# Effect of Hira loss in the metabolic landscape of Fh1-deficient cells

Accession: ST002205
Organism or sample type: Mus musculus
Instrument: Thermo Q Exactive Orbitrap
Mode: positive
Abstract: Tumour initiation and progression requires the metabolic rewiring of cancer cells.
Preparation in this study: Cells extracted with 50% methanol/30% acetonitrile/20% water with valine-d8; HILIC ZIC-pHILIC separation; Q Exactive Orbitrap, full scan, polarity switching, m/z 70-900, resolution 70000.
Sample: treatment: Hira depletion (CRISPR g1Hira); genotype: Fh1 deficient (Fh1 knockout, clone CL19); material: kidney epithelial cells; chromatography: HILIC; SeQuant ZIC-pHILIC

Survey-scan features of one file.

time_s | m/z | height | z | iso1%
151 | 151.123 | 6.7e5 | - | -
151 | 151.032 | 6.0e5 | - | -
151 | 704.577 | 5.6e5 | - | -
151 | 388.196 | 4.2e5 | - | -
151 | 316.175 | 4.2e5 | - | -
151 | 215.125 | 3.3e5 | - | -
151 | 432.280 | 2.1e5 | - | -
153 | 151.096 | 1.7e6 | - | -
153 | 146.980 | 1.4e6 | - | -
153 | 284.196 | 1.4e6 | - | -
153 | 524.371 | 1.4e6 | 1 | 28
153 | 536.165 | 1.3e6 | 1 | 49
153 | 302.305 | 1.2e6 | 1 | 18
153 | 288.144 | 8.8e5 | - | -
153 | 240.170 | 6.6e5 | - | -
153 | 336.180 | 6.4e5 | - | -
153 | 123.092 | 5.5e5 | - | -
153 | 400.342 | 4.2e5 | - | -
153 | 151.087 | 3.4e5 | - | -
153 | 165.102 | 3.4e5 | - | -
153 | 270.181 | 3.2e5 | - | -
153 | 272.149 | 3.1e5 | - | -
153 | 344.227 | 3.1e5 | - | -
153 | 300.201 | 2.9e5 | - | -
153 | 229.118 | 2.7e5 | - | -
153 | 233.915 | 2.6e5 | - | -
153 | 388.253 | 2.5e5 | - | -
153 | 318.169 | 2.3e5 | - | -
153 | 370.186 | 2.3e5 | - | -
154 | 202.180 | 2.0e6 | - | -
154 | 522.355 | 1.5e6 | - | -
154 | 244.191 | 1.4e6 | - | -
154 | 343.295 | 1.4e6 | - | -
154 | 226.180 | 1.3e6 | - | -
154 | 313.175 | 1.2e6 | - | -
154 | 231.124 | 1.2e6 | - | -
154 | 188.093 | 1.1e6 | - | -
154 | 494.324 | 9.5e5 | - | -
154 | 438.297 | 8.9e5 | - | -
154 | 244.118 | 8.0e5 | - | -
